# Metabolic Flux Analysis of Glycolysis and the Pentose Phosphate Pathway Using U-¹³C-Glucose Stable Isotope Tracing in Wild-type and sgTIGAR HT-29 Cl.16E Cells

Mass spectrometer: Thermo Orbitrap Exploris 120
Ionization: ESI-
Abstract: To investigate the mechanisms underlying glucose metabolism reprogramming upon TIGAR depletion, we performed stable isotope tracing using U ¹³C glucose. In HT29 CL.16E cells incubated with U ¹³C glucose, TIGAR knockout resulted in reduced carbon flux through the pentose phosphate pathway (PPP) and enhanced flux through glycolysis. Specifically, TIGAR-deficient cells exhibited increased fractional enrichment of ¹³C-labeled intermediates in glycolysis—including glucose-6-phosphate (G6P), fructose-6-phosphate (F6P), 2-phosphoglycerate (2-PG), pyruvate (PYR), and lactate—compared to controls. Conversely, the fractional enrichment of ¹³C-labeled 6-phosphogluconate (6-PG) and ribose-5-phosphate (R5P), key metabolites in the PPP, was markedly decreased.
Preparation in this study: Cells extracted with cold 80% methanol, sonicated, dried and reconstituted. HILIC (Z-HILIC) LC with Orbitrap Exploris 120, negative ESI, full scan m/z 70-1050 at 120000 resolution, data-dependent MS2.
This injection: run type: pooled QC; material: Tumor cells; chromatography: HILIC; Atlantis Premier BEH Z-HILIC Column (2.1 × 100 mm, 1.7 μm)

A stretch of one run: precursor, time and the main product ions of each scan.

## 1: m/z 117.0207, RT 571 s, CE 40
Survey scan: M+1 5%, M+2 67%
Product m/z	height
117.021	1.00
90.010	0.20

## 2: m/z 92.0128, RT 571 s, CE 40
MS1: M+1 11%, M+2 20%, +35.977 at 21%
Product m/z	height
66.010	1.00
65.015	0.72
76.598	0.23

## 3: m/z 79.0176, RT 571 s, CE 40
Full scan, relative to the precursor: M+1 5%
Product m/z	height
79.018	1.00
69.435	0.08
61.661	0.08
64.293	0.07

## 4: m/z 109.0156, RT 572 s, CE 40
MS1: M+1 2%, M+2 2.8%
Product m/z	height
109.016	1.00
102.485	0.23
68.120	0.23
81.303	0.23

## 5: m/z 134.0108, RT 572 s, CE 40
Product m/z	height
134.011	1.00
66.010	0.70
107.024	0.39
93.021	0.12
107.037	0.10

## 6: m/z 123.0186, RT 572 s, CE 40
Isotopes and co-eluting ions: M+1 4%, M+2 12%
Product m/z	height
123.019	1.00
88.493	0.13
62.753	0.11

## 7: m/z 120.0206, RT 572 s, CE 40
Product m/z	height
93.021	1.00
66.010	0.15
50.004	0.02

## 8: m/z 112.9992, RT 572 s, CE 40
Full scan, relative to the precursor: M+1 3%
Product m/z	height
113.000	1.00
58.167	0.17
100.513	0.16
64.850	0.16
56.507	0.16
51.788	0.15
57.248	0.15
58.072	0.14
54.489	0.14
98.499	0.14

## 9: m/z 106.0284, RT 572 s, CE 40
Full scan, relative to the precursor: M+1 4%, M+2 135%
Product m/z	height
106.029	1.00
79.018	0.21
51.071	0.15

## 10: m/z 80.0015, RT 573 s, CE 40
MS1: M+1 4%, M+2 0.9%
Product m/z	height
80.002	1.00
69.084	0.16
58.291	0.15
55.566	0.15
53.492	0.15

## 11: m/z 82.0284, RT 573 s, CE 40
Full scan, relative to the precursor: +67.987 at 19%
Product m/z	height
82.028	1.00
82.018	0.31

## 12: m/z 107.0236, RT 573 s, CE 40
Product m/z	height
107.024	1.00
57.095	0.33
66.010	0.33
68.209	0.26

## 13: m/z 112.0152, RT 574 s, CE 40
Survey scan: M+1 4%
Product m/z	height
112.016	1.00

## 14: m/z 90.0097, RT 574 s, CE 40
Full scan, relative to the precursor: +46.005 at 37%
Product m/z	height
90.010	1.00
69.420	0.18

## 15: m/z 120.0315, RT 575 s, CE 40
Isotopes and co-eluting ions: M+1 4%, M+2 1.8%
Product m/z	height
99.600	1.00

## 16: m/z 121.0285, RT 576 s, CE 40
Product m/z	height
94.025	1.00
65.015	0.66

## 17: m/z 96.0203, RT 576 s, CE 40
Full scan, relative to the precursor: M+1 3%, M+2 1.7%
Product m/z	height
96.021	1.00

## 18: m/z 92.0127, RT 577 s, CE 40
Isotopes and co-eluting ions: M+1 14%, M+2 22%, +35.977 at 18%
Product m/z	height
79.808	1.00
78.670	0.93
88.381	0.87

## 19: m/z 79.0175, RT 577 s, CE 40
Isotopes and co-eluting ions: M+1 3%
Product m/z	height
79.018	1.00
75.793	0.07
55.010	0.06
59.544	0.06
63.033	0.06
68.694	0.06
52.008	0.06
66.908	0.06
53.090	0.06
67.432	0.06
63.152	0.06
69.394	0.06
54.822	0.06
58.029	0.06

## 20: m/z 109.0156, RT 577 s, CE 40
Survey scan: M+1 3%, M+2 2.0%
Product m/z	height
109.016	1.00
64.973	0.26
98.052	0.26

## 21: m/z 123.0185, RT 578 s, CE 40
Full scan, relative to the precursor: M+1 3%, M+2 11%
Product m/z	height
123.019	1.00
114.633	0.12

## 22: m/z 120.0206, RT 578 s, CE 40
Product m/z	height
93.021	1.00
66.010	0.14
65.015	0.02

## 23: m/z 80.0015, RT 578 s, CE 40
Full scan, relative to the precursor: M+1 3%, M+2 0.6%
Product m/z	height
80.002	1.00
75.112	0.14
64.142	0.13
57.687	0.12
71.089	0.12

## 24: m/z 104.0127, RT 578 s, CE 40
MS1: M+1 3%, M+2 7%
Product m/z	height
104.013	1.00
65.289	0.04

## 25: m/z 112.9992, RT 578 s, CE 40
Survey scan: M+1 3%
Product m/z	height
113.000	1.00
71.021	0.15
68.520	0.15

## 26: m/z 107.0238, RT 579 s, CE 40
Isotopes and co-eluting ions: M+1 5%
Product m/z	height
85.940	1.00

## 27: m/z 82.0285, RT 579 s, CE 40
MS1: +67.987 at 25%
Product m/z	height
82.029	1.00
82.018	0.28

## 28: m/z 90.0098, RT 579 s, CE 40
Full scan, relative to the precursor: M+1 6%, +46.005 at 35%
Product m/z	height
63.294	1.00
57.676	0.93

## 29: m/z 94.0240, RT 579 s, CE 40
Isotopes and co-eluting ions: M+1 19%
Product m/z	height
94.025	1.00
66.010	0.63

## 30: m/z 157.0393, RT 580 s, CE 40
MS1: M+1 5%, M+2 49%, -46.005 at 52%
Product m/z	height
75.795	1.00
58.351	0.99
66.511	0.94
86.886	0.94
85.615	0.93

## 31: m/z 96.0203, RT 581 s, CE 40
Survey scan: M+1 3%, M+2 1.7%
Product m/z	height
96.020	1.00
59.098	0.10
60.650	0.10
64.861	0.09

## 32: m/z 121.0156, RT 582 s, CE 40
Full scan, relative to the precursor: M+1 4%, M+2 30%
Product m/z	height
121.016	1.00
121.036	0.61

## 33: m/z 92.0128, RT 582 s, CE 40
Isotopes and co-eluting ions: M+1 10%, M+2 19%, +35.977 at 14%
Product m/z	height
66.010	1.00
56.360	0.68
79.591	0.60

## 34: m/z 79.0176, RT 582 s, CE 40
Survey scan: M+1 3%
Product m/z	height
79.018	1.00
55.004	0.09

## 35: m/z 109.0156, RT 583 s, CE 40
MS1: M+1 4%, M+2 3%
Product m/z	height
109.016	1.00
86.529	0.36
70.935	0.34
58.336	0.33
101.026	0.28

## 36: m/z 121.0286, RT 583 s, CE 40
Product m/z	height
94.025	1.00
94.018	0.45
93.021	0.43
66.010	0.37

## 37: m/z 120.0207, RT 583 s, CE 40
Product m/z	height
93.021	1.00
66.010	0.14

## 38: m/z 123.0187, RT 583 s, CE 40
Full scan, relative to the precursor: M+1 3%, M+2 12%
Product m/z	height
123.019	1.00
96.951	0.13
102.897	0.13

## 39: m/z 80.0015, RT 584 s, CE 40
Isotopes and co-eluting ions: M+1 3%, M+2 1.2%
Product m/z	height
80.002	1.00
53.620	0.19
52.973	0.18

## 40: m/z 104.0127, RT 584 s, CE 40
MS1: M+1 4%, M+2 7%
Product m/z	height
104.013	1.00
86.581	0.04
58.732	0.03
98.077	0.03

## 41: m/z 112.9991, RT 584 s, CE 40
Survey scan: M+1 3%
Product m/z	height
113.000	1.00
99.261	0.19
71.646	0.17
71.094	0.17
59.539	0.17
99.413	0.16

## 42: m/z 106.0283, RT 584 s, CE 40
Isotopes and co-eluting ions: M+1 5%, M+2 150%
Product m/z	height
75.788	1.00
78.206	0.90
98.173	0.86

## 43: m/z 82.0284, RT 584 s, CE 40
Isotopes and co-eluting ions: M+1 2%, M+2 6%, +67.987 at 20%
Product m/z	height
82.029	1.00
50.866	0.10
69.150	0.09
52.240	0.09
51.926	0.09

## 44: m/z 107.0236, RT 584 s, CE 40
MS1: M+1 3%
Product m/z	height
107.024	1.00
70.092	0.35

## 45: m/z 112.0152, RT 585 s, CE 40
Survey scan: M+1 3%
Product m/z	height
112.016	1.00
74.405	0.10
56.104	0.09
91.905	0.09

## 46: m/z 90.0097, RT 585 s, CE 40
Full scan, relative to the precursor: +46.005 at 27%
Product m/z	height
90.010	1.00
71.389	0.17
59.256	0.16
71.169	0.15
68.553	0.14

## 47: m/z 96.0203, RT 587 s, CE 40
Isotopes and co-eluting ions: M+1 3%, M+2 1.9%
Product m/z	height
96.021	1.00
71.322	0.10
84.160	0.08
79.802	0.08
71.833	0.08
75.025	0.07

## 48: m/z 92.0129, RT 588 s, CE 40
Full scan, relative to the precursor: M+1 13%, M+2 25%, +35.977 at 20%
Product m/z	height
66.010	1.00
62.562	0.88
84.427	0.85
63.800	0.85
65.924	0.82

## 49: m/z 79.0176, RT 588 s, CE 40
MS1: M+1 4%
Product m/z	height
79.018	1.00
73.938	0.09

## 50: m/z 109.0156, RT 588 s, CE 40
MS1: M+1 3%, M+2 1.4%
Product m/z	height
109.016	1.00
98.404	0.22
54.448	0.18
54.489	0.18

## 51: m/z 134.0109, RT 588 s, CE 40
Product m/z	height
134.012	1.00
66.010	0.71
107.024	0.40
93.021	0.10
107.037	0.08
109.892	0.05

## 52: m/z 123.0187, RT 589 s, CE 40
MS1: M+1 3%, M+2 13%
Product m/z	height
123.019	1.00
116.930	0.18
103.118	0.17
98.017	0.16

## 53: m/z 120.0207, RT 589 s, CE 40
Product m/z	height
93.021	1.00
66.010	0.12

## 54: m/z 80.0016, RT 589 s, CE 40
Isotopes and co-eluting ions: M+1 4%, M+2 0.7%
Product m/z	height
80.002	1.00
67.834	0.17
57.784	0.15

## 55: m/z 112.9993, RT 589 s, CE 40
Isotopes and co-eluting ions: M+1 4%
Product m/z	height
113.000	1.00
83.355	0.15
100.118	0.13

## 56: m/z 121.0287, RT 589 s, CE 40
Product m/z	height
94.025	1.00
88.415	0.26
58.298	0.24

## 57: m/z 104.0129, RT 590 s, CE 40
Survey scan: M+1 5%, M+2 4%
Product m/z	height
104.013	1.00
51.031	0.35
74.318	0.34

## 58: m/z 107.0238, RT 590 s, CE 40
Product m/z	height
107.024	1.00
66.010	0.89
65.897	0.47
65.999	0.39
65.908	0.37

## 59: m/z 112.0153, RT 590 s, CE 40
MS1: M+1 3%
Product m/z	height
112.015	1.00
68.859	0.09

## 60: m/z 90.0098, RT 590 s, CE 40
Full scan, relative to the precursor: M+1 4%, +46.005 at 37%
Product m/z	height
90.010	1.00
82.206	0.22
67.988	0.17
51.382	0.16
69.577	0.15
